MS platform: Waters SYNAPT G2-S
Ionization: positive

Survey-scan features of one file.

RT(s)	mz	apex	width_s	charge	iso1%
68	459.146	5.5e3	33	1	23
68	176.128	4.2e3	35	-	-
68	277.101	3.3e3	21	-	-
68	330.073	3.2e3	16	-	-
68	308.090	3.0e3	21	-	-
68	186.087	2.7e3	30	-	-
68	158.044	2.6e3	38	-	-
68	286.085	2.2e3	42	-	-
68	167.093	2.2e3	21	-	-
68	216.098	2.1e3	16	-	-
68	304.160	1.7e3	16	-	-
68	409.986	1.6e3	21	-	-
68	363.087	1.4e3	21	-	-
68	583.061	1.4e3	30	-	-
68	459.188	1.4e3	21	-	-
68	103.956	1.3e3	30	-	-
68	620.097	1.2e3	33	-	-
68	120.967	1.2e3	38	-	-
68	223.034	1.1e3	16	-	-
68	250.970	9.2e2	21	-	-
68	153.911	8.1e2	16	-	-
73	560.076	8.4e3	33	1	24
73	364.064	6.3e3	30	1	14
73	387.008	5.1e3	38	-	-
73	402.018	4.8e3	30	-	-
73	234.997	3.9e3	30	-	-
73	294.598	3.8e3	33	2	47
73	408.988	3.2e3	30	-	-
73	112.112	2.9e3	33	-	-
73	230.186	2.6e3	17	-	-
73	133.032	2.3e3	25	-	-
73	604.040	2.2e3	30	-	-
73	169.036	1.9e3	21	-	-
73	400.131	1.8e3	35	-	-
73	216.170	1.7e3	30	-	-
73	275.160	1.7e3	17	-	-
73	696.115	1.6e3	17	-	-
73	136.931	1.5e3	50	-	-
73	755.086	1.4e3	21	-	-
73	498.958	1.3e3	17	-	-
73	155.081	1.1e3	22	-	-
73	338.181	8.3e2	17	-	-
77	557.142	7.9e3	26	-	-
77	491.171	4.5e3	22	-	-
77	353.110	4.2e3	38	-	-
77	362.130	3.8e3	22	-	-
77	406.144	3.5e3	33	-	-
77	401.988	3.3e3	29	-	-
77	408.029	2.6e3	29	-	-
77	180.099	2.5e3	22	-	-
77	146.060	2.5e3	17	-	-
77	642.078	2.1e3	25	-	-
77	191.972	1.9e3	17	-	-
77	181.010	1.9e3	21	-	-
77	711.126	1.8e3	17	-	-
77	428.126	1.7e3	34	-	-
77	120.019	1.7e3	21	-	-
77	174.993	1.6e3	21	-	-
77	733.106	1.5e3	21	-	-
77	257.080	1.4e3	25	-	-
77	208.976	1.4e3	47	-	-
77	196.073	1.3e3	17	-	-
77	192.065	1.2e3	17	-	-
77	190.119	1.1e3	17	-	-
77	559.142	1.0e3	21	-	-
82	179.067	8.1e3	24	-	-
82	360.184	7.4e3	17	-	-
82	582.058	6.6e3	37	-	-
82	393.094	6.3e3	29	-	-
82	428.035	4.7e3	59	-	-
82	182.081	4.5e3	24	-	-
82	165.102	4.5e3	17	-	-
82	393.018	3.5e3	29	1	22
82	150.078	3.1e3	17	-	-
82	282.119	2.9e3	17	-	-
82	564.048	2.7e3	38	-	-
82	236.059	2.1e3	17	-	-
82	328.055	1.8e3	43	-	-
82	584.073	1.7e3	26	-	-
82	373.108	1.2e3	21	-	-
82	283.122	1.2e3	22	-	-
82	668.014	1.2e3	17	-	-
85	524.056	3.6e3	43	-	-
85	262.128	2.7e3	29	-	-
85	131.049	2.3e3	16	-	-
85	204.062	2.0e3	21	-	-
85	191.002	1.4e3	17	-	-
85	197.091	1.4e3	29	-	-
85	272.123	1.0e3	16	-	-
85	444.098	6.4e2	26	-	-
90	175.008	4.6e3	21	-	-
90	118.065	3.9e3	21	-	-
90	149.060	3.2e3	16	-	-
90	744.077	2.8e3	43	-	-
90	212.053	2.6e3	24	-	-
90	197.004	2.3e3	17	-	-
90	119.073	1.9e3	16	-	-
90	409.067	1.7e3	17	-	-
90	344.052	1.6e3	21	-	-
90	204.032	1.6e3	21	-	-
90	227.102	1.5e3	21	-	-
90	686.095	1.4e3	26	-	-
90	121.065	1.4e3	21	-	-
90	269.074	1.3e3	24	-	-
90	395.089	1.3e3	26	-	-
90	326.094	1.0e3	21	-	-
90	415.073	8.6e2	21	-	-
90	294.107	8.6e2	16	-	-
90	302.009	8.4e2	16	-	-
90	149.023	7.2e2	21	-	-
94	334.097	6.3e3	21	-	-
94	630.067	4.8e3	47	1	26
94	379.119	4.1e3	29	-	-
94	226.045	3.4e3	26	-	-
94	188.068	3.1e3	16	-	-
94	335.127	2.7e3	17	-	-
94	424.100	2.4e3	29	-	-
94	273.108	2.2e3	24	-	-
94	287.134	2.1e3	37	-	-
94	450.017	1.7e3	43	-	-
94	446.081	1.5e3	21	-	-
94	366.035	1.4e3	21	-	-
94	660.995	1.4e3	26	-	-
94	233.113	1.3e3	16	-	-
94	107.049	1.1e3	16	-	-
94	600.102	1.0e3	17	-	-
94	350.120	8.5e2	17	-	-
98	556.135	8.8e3	34	-	-
98	652.049	8.3e3	29	1	30
98	611.024	4.9e3	29	-	-
98	578.118	4.6e3	38	-	-
98	329.028	3.7e3	21	-	-
98	176.066	3.6e3	26	-	-
98	542.065	3.6e3	43	-	-
98	674.030	3.3e3	21	-	-
98	442.963	3.1e3	50	-	-
98	665.115	2.7e3	34	-	-
98	135.017	2.7e3	26	-	-
98	369.212	2.6e3	34	-	-
98	283.023	2.1e3	26	-	-
98	646.037	1.9e3	34	-	-
98	626.999	1.8e3	42	-	-
98	238.975	1.7e3	21	-	-
98	183.074	1.4e3	29	-	-
98	216.053	1.4e3	26	-	-
98	448.972	1.3e3	29	-	-
98	405.008	1.2e3	33	-	-
98	662.009	1.2e3	21	-	-
98	155.032	1.2e3	26	-	-
98	255.094	1.2e3	21	-	-
98	132.102	1.1e3	24	-	-
98	644.013	1.1e3	26	-	-
98	308.218	8.5e2	55	-	-
98	150.982	8.4e2	21	-	-
98	199.022	8.4e2	24	-	-
98	669.027	6.8e2	34	-	-
103	106.029	6.4e3	17	-	-
103	189.075	5.9e3	30	-	-
103	242.063	2.3e3	21	-	-
103	336.107	2.0e3	26	-	-
103	330.087	1.8e3	24	-	-
103	204.086	1.2e3	71	-	-
106	695.069	7.4e3	43	-	-
106	353.134	6.1e3	33	-	-
106	711.041	3.6e3	47	-	-
106	617.127	3.3e3	30	-	-
106	437.078	3.2e3	26	-	-
106	611.141	2.8e3	25	-	-
106	704.033	1.6e3	30	-	-
106	755.087	9.2e2	17	-	-
111	204.134	6.8e3	37	-	-
111	262.089	6.5e3	30	-	-
111	215.139	3.8e3	22	-	-
111	113.035	3.3e3	33	-	-
111	278.064	3.1e3	26	-	-
111	605.051	2.7e3	33	-	-
111	218.065	2.3e3	21	-	-
111	310.127	2.3e3	38	-	-
111	676.068	2.3e3	30	-	-
111	613.117	2.3e3	30	-	-
111	635.096	2.2e3	30	-	-
111	467.107	2.1e3	30	-	-
111	196.083	1.9e3	21	-	-
111	698.049	1.9e3	30	-	-
111	317.050	1.6e3	42	-	-
111	131.045	1.6e3	30	-	-
111	297.545	1.5e3	33	-	-
111	315.128	1.2e3	47	-	-
111	685.072	1.0e3	38	-	-
111	693.068	1.0e3	33	-	-
111	724.027	9.8e2	47	-	-
111	310.176	9.5e2	24	-	-
111	776.116	7.9e2	33	-	-
111	635.245	7.9e2	21	-	-
111	636.272	6.6e2	30	-	-
115	674.083	5.1e3	35	-	-
115	670.075	4.9e3	33	-	-
115	675.075	4.4e3	35	-	-
115	658.587	2.9e3	30	1	53
115	145.061	2.5e3	33	-	-
115	426.243	1.9e3	30	-	-
115	670.177	1.8e3	26	-	-
115	362.004	1.7e3	17	-	-
115	660.089	1.5e3	21	1	54
115	286.048	1.4e3	30	-	-
115	317.543	1.3e3	30	-	-
115	762.234	1.3e3	17	-	-
120	211.020	8.6e3	30	-	-
120	209.005	6.8e3	33	-	-
120	671.073	5.6e3	33	1	35
120	467.088	4.4e3	33	-	-
120	344.088	4.2e3	25	-	-
120	298.077	4.2e3	33	-	-
120	550.125	4.0e3	33	-	-
120	680.105	3.7e3	47	-	-
120	267.555	3.6e3	26	-	-
120	243.560	3.2e3	26	-	-
120	677.069	3.1e3	30	1	46
120	241.154	3.0e3	62	-	-
120	162.022	2.8e3	38	-	-
120	655.105	2.8e3	33	-	-
120	322.106	2.8e3	25	-	-
120	319.062	2.2e3	38	-	-
120	260.561	2.0e3	26	-	-
120	468.100	2.0e3	21	-	-
120	665.085	2.0e3	26	-	-
120	102.055	1.9e3	30	-	-
120	674.068	1.9e3	38	-	-
120	680.570	1.8e3	33	2	109
120	614.435	1.8e3	25	-	-
120	362.046	1.7e3	25	-	-
120	219.558	1.5e3	30	-	-
120	246.564	1.3e3	16	-	-
120	697.074	1.2e3	25	-	-
120	191.047	1.1e3	33	-	-
120	521.097	1.1e3	21	-	-
120	703.050	9.9e2	30	-	-
120	323.034	9.6e2	26	-	-
120	138.054	9.3e2	38	-	-
120	702.045	9.2e2	16	-	-
120	664.060	8.9e2	33	-	-
120	244.076	6.8e2	38	-	-
124	299.568	9.5e3	30	2	21
124	381.087	9.1e3	38	1	15
124	596.148	8.3e3	30	1	56
124	276.566	7.7e3	33	2	26
124	308.582	7.1e3	30	-	-
124	421.083	7.0e3	33	1	15
124	238.050	6.8e3	33	-	-
124	261.053	6.6e3	33	2	28
124	288.064	6.4e3	33	1	22
124	245.059	6.1e3	33	-	-
124	334.042	6.0e3	30	2	30
124	224.053	5.9e3	33	-	-
124	199.071	5.6e3	33	-	-
124	265.030	5.3e3	33	1	15
124	306.074	5.1e3	33	-	-
124	261.535	4.6e3	33	2	34
124	691.057	4.5e3	33	1	66
124	233.059	4.0e3	30	-	-
124	213.123	3.8e3	38	-	-
124	270.565	3.6e3	30	-	-
124	327.055	3.5e3	33	-	-
124	185.038	3.4e3	30	-	-
124	711.037	3.3e3	30	-	-
124	335.042	3.3e3	21	2	34
124	142.050	3.0e3	33	-	-
124	237.134	2.9e3	30	-	-
124	140.017	2.9e3	33	-	-
124	522.068	2.9e3	30	-	-
124	348.169	2.8e3	33	-	-
124	475.093	2.7e3	33	-	-
124	142.032	2.6e3	33	-	-
124	617.297	2.5e3	17	-	-
124	181.061	2.4e3	42	-	-
124	215.540	2.2e3	30	-	-
124	238.093	2.2e3	16	-	-
124	211.071	2.1e3	30	-	-
124	672.584	2.0e3	33	-	-
124	340.060	1.9e3	38	-	-
124	614.375	1.9e3	16	-	-
124	704.020	1.8e3	30	-	-
124	256.093	1.8e3	26	-	-
124	330.072	1.7e3	26	-	-
124	274.103	1.7e3	33	-	-
124	618.122	1.7e3	26	-	-
124	294.540	1.7e3	30	-	-
124	260.075	1.6e3	21	-	-
124	339.053	1.5e3	33	-	-
124	699.045	1.5e3	33	-	-
124	683.574	1.5e3	26	-	-
124	322.053	1.4e3	55	-	-
124	213.016	1.3e3	21	-	-
124	346.036	1.3e3	38	-	-
124	258.109	1.3e3	33	-	-
124	377.054	1.2e3	26	-	-
124	132.077	1.2e3	25	-	-
124	215.048	1.2e3	26	-	-
124	670.582	1.2e3	25	-	-
124	233.157	1.1e3	62	-	-
124	298.976	9.7e2	17	-	-
124	239.050	8.8e2	26	-	-
127	318.072	8.9e3	30	2	25
127	350.180	8.4e3	21	1	18
127	335.066	5.9e3	38	1	16
127	292.201	5.7e3	16	-	-
127	278.132	5.0e3	16	-	-
127	351.040	3.3e3	35	-	-
127	104.107	3.1e3	30	-	-
127	402.125	3.0e3	17	-	-
127	361.001	2.9e3	21	-	-
127	664.075	2.8e3	42	-	-
127	659.086	2.8e3	33	-	-
127	378.009	2.7e3	33	-	-
127	696.056	2.7e3	16	-	-
127	170.027	2.5e3	30	-	-
127	362.008	2.3e3	16	-	-
127	345.029	2.1e3	33	-	-
127	541.124	1.9e3	21	-	-
127	353.015	1.8e3	38	-	-
127	336.041	1.7e3	35	-	-
127	318.571	1.6e3	42	-	-
127	691.560	1.3e3	33	-	-
127	380.057	1.3e3	26	-	-
127	337.041	1.1e3	38	-	-
127	290.079	9.8e2	21	-	-
132	455.088	9.4e3	33	1	17
132	477.070	4.9e3	29	1	19
132	701.083	3.6e3	47	-	-
132	493.041	1.5e3	21	-	-
132	149.021	1.4e3	42	-	-
132	230.138	1.1e3	21	-	-
136	122.024	2.4e3	12	-	-
136	379.103	1.9e3	29	-	-
136	717.051	1.9e3	47	-	-
136	316.136	1.7e3	26	-	-
136	258.133	1.3e3	29	-	-
136	574.088	1.1e3	43	-	-
136	413.262	8.4e2	24	-	-
136	163.116	8.0e2	38	-	-
136	660.995	7.4e2	21	-	-
136	723.068	6.0e2	41	-	-
141	280.093	5.5e3	34	-	-
141	169.986	2.1e3	21	-	-
141	842.258	1.7e3	33	2	57
141	296.065	1.6e3	24	-	-
141	775.203	1.2e3	33	-	-
141	163.061	1.2e3	21	-	-
141	543.125	1.1e3	24	-	-
141	204.056	1.1e3	34	-	-
141	149.023	1.1e3	29	-	-
141	173.128	8.6e2	29	-	-
141	126.022	5.8e2	33	-	-
141	112.051	3.9e2	21	-	-
144	136.039	4.9e3	26	-	-
144	175.048	4.6e3	21	-	-
144	167.118	3.8e3	26	-	-
144	159.065	2.6e3	29	-	-
144	456.093	2.5e3	26	-	-
144	535.187	1.7e3	24	-	-
144	154.050	1.7e3	21	-	-
144	257.147	1.1e3	33	-	-
144	164.930	8.8e2	33	-	-
144	167.917	8.8e2	29	-	-
144	265.024	6.8e2	33	-	-
144	464.077	6.1e2	33	-	-
149	153.066	7.5e3	21	-	-
149	245.160	3.9e3	24	-	-
149	637.126	1.8e3	17	-	-
149	775.213	1.6e3	29	-	-
149	346.084	1.0e3	21	-	-
149	153.912	7.9e2	33	-	-
149	141.959	6.3e2	24	-	-
149	150.914	5.6e2	21	-	-
149	201.887	5.5e2	21	-	-
149	220.934	4.5e2	21	-	-
153	232.154	8.4e3	67	-	-
153	445.065	6.1e3	12	-	-
153	420.155	3.8e3	17	-	-
153	441.046	3.6e3	16	-	-
153	248.994	2.0e3	16	-	-
153	313.085	1.6e3	59	-	-
153	193.930	1.2e3	147	-	-
153	197.025	1.2e3	29	-	-
153	394.047	1.1e3	16	-	-
153	210.050	8.3e2	29	-	-
153	163.969	5.7e2	29	-	-
153	191.040	5.7e2	21	-	-
153	244.075	5.6e2	21	-	-
153	230.156	4.8e2	29	-	-
153	138.964	4.7e2	21	-	-
153	181.932	4.0e2	24	-	-
156	236.077	7.7e3	16	-	-
156	439.046	7.2e3	16	-	-
156	178.072	2.7e3	24	-	-
156	232.063	2.3e3	16	-	-
156	201.074	1.7e3	16	-	-
156	797.194	1.0e3	21	-	-
156	248.031	5.2e2	21	-	-
161	322.065	7.6e3	17	-	-
